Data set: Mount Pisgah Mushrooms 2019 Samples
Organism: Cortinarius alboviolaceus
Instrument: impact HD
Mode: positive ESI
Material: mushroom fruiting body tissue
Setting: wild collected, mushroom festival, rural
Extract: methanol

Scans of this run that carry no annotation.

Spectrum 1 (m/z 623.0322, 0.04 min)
mz,intensity
289.9301,4
331.9426,7
351.9515,5
352.9361,4
373.9569,4
393.9636,15
413.9691,10
415.9675,11
455.9822,15
457.9788,5
475.9897,16
477.9860,31
540.0043,82
541.0078,8
558.0143,25
623.0320,100

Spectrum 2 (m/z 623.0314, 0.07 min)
mz,intensity
289.9288,4
291.9287,4
331.9434,9
351.9506,4
353.9474,4
373.9563,4
393.9636,13
413.9711,12
415.9650,11
455.9815,12
457.9814,4
475.9904,14
477.9852,29
540.0035,79
541.0034,7
558.0152,24
559.0141,4
623.0306,100

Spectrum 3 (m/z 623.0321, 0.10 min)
mz,intensity
289.9311,5
331.9419,10
351.9522,6
393.9640,16
413.9707,10
415.9665,12
455.9830,15
475.9889,15
477.9842,29
540.0035,83
541.0073,10
558.0160,25
623.0311,100

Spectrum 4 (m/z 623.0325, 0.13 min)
mz,intensity
125.9657,5
331.9435,6
351.9500,9
353.9464,4
393.9636,15
413.9692,9
415.9651,12
455.9825,13
457.9780,6
475.9891,15
477.9859,31
540.0041,77
541.0069,12
558.0148,24
623.0318,100

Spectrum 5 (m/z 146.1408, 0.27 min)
mz,intensity
72.0480,72
73.0522,6
84.0148,4
84.0501,100
85.0524,7
112.0842,47
113.0878,11

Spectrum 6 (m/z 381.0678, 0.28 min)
mz,intensity
144.0745,8
145.0850,12
156.0825,6
212.8350,8
230.8673,8
236.1314,100
237.1301,7
238.1318,7
248.8826,7
294.0169,6
381.0684,73

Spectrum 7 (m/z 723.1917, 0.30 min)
mz,intensity
230.8672,4
381.0681,100
382.0715,16
383.0678,10
384.8417,3

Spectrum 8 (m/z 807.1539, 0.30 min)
mz,intensity
122.8977,64
124.8964,9
381.0682,100
382.0721,14
383.0676,9
384.8419,4
419.0245,11
465.0312,9

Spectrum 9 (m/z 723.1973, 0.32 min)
mz,intensity
381.0711,100
382.0744,16
383.0704,10

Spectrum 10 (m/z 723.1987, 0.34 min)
mz,intensity
381.0715,100
382.0749,17
383.0710,10

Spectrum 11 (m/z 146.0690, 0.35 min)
mz,intensity
68.0170,4
69.0002,10
70.0329,6
83.0301,6
84.0145,42
84.0509,25
86.0299,100
87.0144,48
88.0065,3
111.0291,6
113.0031,3
128.0559,5
130.0256,5
130.0729,3
146.0697,22

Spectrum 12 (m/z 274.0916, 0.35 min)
mz,intensity
70.0330,40
72.0490,20
84.0136,15
84.0508,15
97.9953,20
98.9795,32
103.0121,29
109.9969,70
112.0599,16
114.0761,15
116.0441,28
130.0260,17
130.0720,30
134.0355,26
150.0318,41
152.0477,95
158.0698,31
166.0652,44
170.0610,27
175.0984,100
187.0167,26
195.0576,16
196.0419,43
214.0543,18
236.0745,23
238.0665,16
254.0881,91
255.0887,16

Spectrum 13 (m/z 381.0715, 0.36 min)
mz,intensity
84.0136,39
84.0494,10
102.0270,49
104.0259,60
110.0452,10
112.0118,10
116.0445,25
130.0248,69
130.0617,15
133.0071,98
134.0090,10
137.0220,12
147.0538,9
148.0378,68
150.0355,100
150.0689,9
152.0455,10
153.0178,27
154.0282,12
182.0247,24
200.0729,11
216.1053,11
230.1233,13
236.1335,9
295.1160,18
297.1310,22
325.1290,10
345.1533,11

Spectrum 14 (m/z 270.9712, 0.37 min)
mz,intensity
70.0334,8
98.9799,5
109.9972,9
110.0445,4
116.0437,5
130.0720,4
134.0345,3
136.0379,22
137.0217,100
138.0254,5
141.0782,3
150.0322,4
152.0485,10
158.0703,4
170.0616,4
175.0992,9
196.0435,5
254.0874,11

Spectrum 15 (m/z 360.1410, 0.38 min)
mz,intensity
84.0141,3
84.9984,16
86.0665,100
97.0005,6
127.0138,12
130.0248,6
132.0776,86
145.0270,17
163.0379,4

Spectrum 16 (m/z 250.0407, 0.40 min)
mz,intensity
70.9809,28
86.0666,9
88.9937,47
98.9796,100
99.9828,4
114.0287,9
116.9918,8
128.0450,8
132.0780,7
135.0052,4
136.0379,38
137.0225,4
142.0621,3
144.0789,3
156.0794,11
158.0748,5
186.0925,5
196.9877,4
202.0885,6
204.0846,3
207.0967,4

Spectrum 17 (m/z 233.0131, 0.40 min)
mz,intensity
70.9807,23
86.0664,7
88.9940,23
98.9794,100
116.9931,5

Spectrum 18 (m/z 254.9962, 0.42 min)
mz,intensity
84.0511,5
98.9787,5
110.0081,3
110.0444,8
114.0298,4
119.0237,4
124.0149,16
131.0256,4
132.9725,3
134.0362,6
136.0513,13
137.0220,100
138.0243,6
148.0513,4
149.0859,5
153.0416,4
162.0328,5
162.0821,4
165.0840,4
167.0616,6
193.0414,5
193.0785,37
194.0814,7
207.0950,9
208.1017,5
235.0917,7
253.1045,34
254.9959,6

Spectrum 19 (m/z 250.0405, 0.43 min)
mz,intensity
70.9811,27
82.0354,3
86.0673,4
88.9940,45
98.9794,100
114.0284,8
116.9921,12
124.0502,5
128.0453,9
136.0381,16
137.0205,15
142.0630,8
144.0757,3
156.0789,14
158.0749,8
170.0592,4
193.0776,5
202.0892,7
204.0855,3

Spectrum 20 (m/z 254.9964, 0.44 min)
mz,intensity
91.0242,7
98.0336,6
98.9792,6
110.0442,11
119.0219,8
120.0565,5
124.0140,17
129.0757,5
135.0414,6
136.0524,20
137.0211,100
138.0225,6
148.0507,10
149.0867,6
153.0411,6
162.0316,6
163.0279,5
167.0965,8
193.0389,6
193.0768,41
194.0792,9
194.1105,5
195.0937,23
207.0967,9
208.0753,6
235.0916,16
253.1026,23
254.9951,10

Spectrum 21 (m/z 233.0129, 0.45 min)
mz,intensity
70.9814,15
86.0660,3
88.9934,19
98.9795,100

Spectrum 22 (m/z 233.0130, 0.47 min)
mz,intensity
70.0345,3
70.9810,15
86.0657,5
88.9941,19
98.9794,100
100.0470,5
116.0433,6
128.0470,3

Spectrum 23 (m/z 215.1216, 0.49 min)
mz,intensity
70.0331,44
72.0490,39
93.0032,5
98.9795,13
116.0444,100
117.0460,5
121.0473,6
122.0437,6
126.0373,5
134.0352,3
135.0391,6
136.0154,9
138.0788,5
150.0367,4
153.0313,4
154.0319,4
167.0681,4
182.0717,8
196.0421,7

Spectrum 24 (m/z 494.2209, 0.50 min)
mz,intensity
72.0486,17
113.0439,15
127.0625,7
136.0505,8
203.0634,11
220.0905,8
231.0606,10
235.1280,10
247.0557,18
264.0850,11
279.1203,12
302.1382,11
318.1081,27
319.1646,23
356.1146,8
363.1566,12
364.1425,7
365.0960,11
374.1272,7
381.1692,31
392.1367,17
409.1649,100
410.1689,21
420.1319,9
437.1605,45
438.1641,9
463.1810,8
494.2216,10

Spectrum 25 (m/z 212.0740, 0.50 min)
mz,intensity
65.0052,7
70.0336,21
72.0486,11
79.0234,7
91.0246,21
93.0045,51
98.9794,11
106.0379,43
107.0198,8
110.0052,11
111.0160,11
116.0444,40
119.0242,7
121.0389,64
125.0345,67
134.0117,13
134.0359,81
135.0418,17
136.0156,6
137.0360,12
138.0779,7
149.0367,100
150.0332,11
151.0403,11
153.0317,83
154.0338,6
166.0650,69
196.0417,31

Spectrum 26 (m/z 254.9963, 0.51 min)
mz,intensity
95.0204,8
98.0310,9
103.0280,9
106.0433,8
119.0236,9
120.0559,60
121.0564,10
123.0270,31
124.0135,78
124.9648,13
125.0452,8
136.0520,33
137.0204,8
142.9780,24
147.0556,10
162.0805,100
163.0822,10
165.0332,16
165.0811,8
167.0934,9
168.9603,10
169.0763,9
171.0429,8
176.0356,9
190.0713,8
195.0935,38
197.1057,8
253.1030,16

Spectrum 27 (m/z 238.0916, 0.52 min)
mz,intensity
91.0251,8
115.0280,30
117.0435,30
125.0337,8
132.0558,15
137.0347,10
143.0259,26
144.0340,8
145.0412,33
149.0366,25
150.0323,89
151.0364,8
153.0323,24
160.0296,32
160.0530,23
161.0364,8
163.0544,6
165.0689,16
166.0656,9
175.0546,100
176.0572,8
177.0659,13
190.0667,9
192.0832,56
193.0864,7
194.0977,17
236.1331,30
238.0915,8

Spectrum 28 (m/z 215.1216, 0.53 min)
mz,intensity
70.0330,47
70.9485,9
72.0487,30
81.9986,3
84.9975,5
86.0300,4
98.9788,42
109.9971,28
110.9481,5
112.9969,25
113.9805,8
114.0278,6
116.0443,100
122.0346,10
124.9657,11
132.0194,3
136.0154,15
140.0468,6
142.9778,20
144.9732,5
150.0310,18
151.0363,4
153.9802,6
160.9901,12
168.0450,3
186.9728,4
196.0418,73
197.0454,9

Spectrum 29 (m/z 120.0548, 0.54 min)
mz,intensity
65.0066,4
77.0078,53
78.0122,6
91.0250,56
92.0281,7
93.0393,4
95.0204,31
102.0175,11
103.0263,100
104.0299,15
105.0172,36
106.0178,3
118.0386,11
120.0550,21

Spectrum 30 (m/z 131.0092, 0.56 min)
mz,intensity
70.9821,9
77.0074,23
78.0102,5
84.9983,100
86.0006,11
95.0214,6
98.9794,72
99.9832,7
102.0189,4
103.0263,32
105.0168,16
112.9965,72
113.9990,5

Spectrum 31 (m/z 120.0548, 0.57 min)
mz,intensity
65.0070,3
77.0072,56
78.0102,6
91.0253,54
92.0287,5
95.0205,27
102.0176,11
103.0263,100
104.0302,15
105.0172,37
118.0386,8
120.0544,16

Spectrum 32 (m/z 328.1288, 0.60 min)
mz,intensity
91.0256,12
96.9993,9
103.0261,11
105.0419,7
112.0128,11
120.0546,74
127.0138,10
130.0409,10
131.0242,9
132.0561,71
133.0605,7
143.0342,15
144.0574,13
156.0583,6
161.0463,20
162.0696,14
166.0654,24
174.0708,7
178.0657,13
198.0727,10
202.0678,9
244.0806,13
246.0973,32
264.1088,100
265.1118,11
292.1052,75
293.1085,10
310.1165,29

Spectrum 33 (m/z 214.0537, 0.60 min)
mz,intensity
70.0328,35
70.9808,4
72.0505,9
98.9795,52
109.9964,42
114.0284,5
116.0445,44
122.0353,8
132.0193,7
136.0149,16
140.0474,9
150.0318,19
168.0454,7
196.0409,100
197.0453,9

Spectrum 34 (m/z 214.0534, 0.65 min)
mz,intensity
70.0327,26
70.9801,5
72.0486,7
94.0360,4
98.9794,41
109.9962,33
116.0446,23
122.0349,5
132.0205,4
136.0150,15
140.0457,12
150.0310,22
168.0443,5
196.0412,100
197.0452,7

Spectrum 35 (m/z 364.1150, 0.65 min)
mz,intensity
86.0667,3
88.0097,4
96.0518,12
110.0699,5
132.0047,9
138.0676,44
139.0704,4
142.0625,84
143.0666,4
156.0797,21
184.0768,79
185.0805,6
188.0724,11
202.0890,13
203.0360,4
272.0992,11
300.0957,6
318.1071,100
319.1096,10

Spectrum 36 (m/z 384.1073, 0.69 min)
mz,intensity
136.0372,12
162.0556,18
188.0370,13
192.0326,13
206.0491,10
234.0461,17
252.0577,100
253.0614,12
384.1073,4

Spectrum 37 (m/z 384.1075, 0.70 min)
mz,intensity
136.0373,15
162.0557,24
188.0367,15
192.0329,16
206.0492,11
234.0458,17
252.0578,100
253.0611,11

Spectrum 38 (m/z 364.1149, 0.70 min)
mz,intensity
85.9951,3
86.0672,5
88.0104,5
96.0524,8
100.0114,5
110.0701,8
128.0080,5
132.0043,14
138.0675,46
139.0723,3
142.0627,77
143.0669,7
156.0792,29
184.0770,94
188.0720,11
202.0897,14
203.0349,4
216.0317,3
272.0998,10
300.0964,6
318.1071,100
319.1129,8

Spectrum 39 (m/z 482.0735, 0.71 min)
mz,intensity
70.9814,18
88.9940,100
98.9794,21
107.0056,11
116.9924,53
129.0778,5
135.0048,45
136.0096,4
138.0292,5
138.0632,4
142.0632,5
159.0078,6
184.0762,6
187.0040,33
190.9661,4
196.9894,8
226.9989,12
233.0128,24
252.0127,4
254.9981,12
269.0123,5
273.0112,4
318.1105,9
319.1104,5
343.0191,16
371.0126,11
389.0204,7
434.1241,7

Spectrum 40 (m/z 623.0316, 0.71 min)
mz,intensity
269.9242,4
289.9319,4
291.9245,5
331.9435,6
351.9513,5
393.9637,21
413.9709,11
415.9661,9
455.9823,15
457.9779,4
475.9907,16
477.9865,31
540.0034,86
541.0057,11
558.0145,29
623.0321,100

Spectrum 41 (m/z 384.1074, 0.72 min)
mz,intensity
136.0375,15
162.0557,24
188.0370,15
192.0326,14
206.0493,11
234.0462,16
252.0575,100
253.0600,10

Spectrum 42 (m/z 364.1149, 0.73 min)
mz,intensity
85.9953,6
88.0114,5
96.0522,12
100.0117,3
110.0699,8
128.0088,7
132.0039,14
138.0676,53
139.0709,7
142.0276,3
142.0625,95
143.0676,6
156.0798,26
160.0719,4
184.0767,99
185.0788,11
188.0729,14
202.0884,15
203.0339,8
272.0998,17
300.0944,5
318.1064,100
319.1087,12
320.1196,3

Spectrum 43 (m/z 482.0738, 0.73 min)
mz,intensity
70.9818,12
88.9933,100
98.9794,20
107.0063,6
116.9922,48
129.0742,5
135.0048,42
138.0284,5
156.0490,5
184.0727,6
187.0034,21
196.0431,4
196.9887,9
213.1069,6
215.0008,5
227.0016,11
233.0132,17
236.0352,7
251.9991,5
254.9968,6
270.0180,6
273.0097,6
318.1088,7
343.0135,17
368.0861,5
371.0120,5
434.1223,9
435.1300,4

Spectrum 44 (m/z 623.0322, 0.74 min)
mz,intensity
269.9237,4
289.9287,5
331.9443,9
351.9524,5
353.9456,4
393.9639,15
413.9688,12
415.9659,12
455.9807,17
475.9898,17
477.9848,30
540.0037,87
541.0066,9
558.0169,24
623.0316,100

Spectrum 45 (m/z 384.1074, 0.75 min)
mz,intensity
136.0377,16
162.0558,25
188.0373,16
192.0324,17
206.0491,11
234.0464,18
252.0579,100
253.0602,10
384.1073,3

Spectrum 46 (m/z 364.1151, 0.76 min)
mz,intensity
85.9927,6
86.0667,4
88.0097,4
96.0157,4
96.0515,13
98.9809,4
110.0704,4
128.0091,5
132.0046,18
138.0674,54
139.0709,4
142.0269,3
142.0624,85
143.0648,6
156.0795,27
160.0753,4
184.0773,100
185.0806,12
188.0720,17
202.0882,20
203.0352,9
216.0322,3
272.0988,18
300.0948,5
318.1068,94
319.1124,9
320.1141,3

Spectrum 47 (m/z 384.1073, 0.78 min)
mz,intensity
136.0375,17
162.0556,26
163.0580,4
188.0374,16
192.0326,16
206.0496,11
234.0460,16
252.0575,100
253.0600,10

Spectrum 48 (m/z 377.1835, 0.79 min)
mz,intensity
84.0520,3
116.0454,13
150.0677,15
154.0633,4
180.0801,3
184.0748,4
198.0935,17
199.1008,4
215.1201,7
216.1055,100
217.1088,10
234.1171,4
242.0861,4
293.1372,37
294.1391,5
323.1499,4
341.1609,27
342.1651,5
359.1730,7

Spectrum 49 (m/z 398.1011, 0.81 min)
mz,intensity
103.0278,5
119.0461,4
120.0547,7
130.0400,100
131.0442,8
132.0556,3
144.0571,6
145.0400,4
148.0522,4
158.0395,4
172.0548,23
173.0596,4
176.0496,75
177.0538,10
190.0662,7
218.0641,64
219.0677,9
222.0592,15
236.0754,4
334.0808,3
352.0931,40
353.0972,6

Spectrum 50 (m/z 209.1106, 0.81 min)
mz,intensity
110.0695,11
120.0547,4
134.0732,3
136.0875,6
149.0846,100
150.0877,9
163.1016,42
164.1055,5
191.0986,20
209.1105,42

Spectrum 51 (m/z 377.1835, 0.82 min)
mz,intensity
84.0133,3
86.0653,3
112.0126,3
114.0638,3
116.0441,9
150.0686,13
156.0802,4
180.0813,16
184.0771,5
196.0774,3
198.0935,21
199.0984,7
215.1218,6
216.1060,100
217.1079,7
234.1172,6
242.0854,5
293.1372,38
294.1404,10
323.1483,4
341.1622,30
342.1657,4
359.1731,7
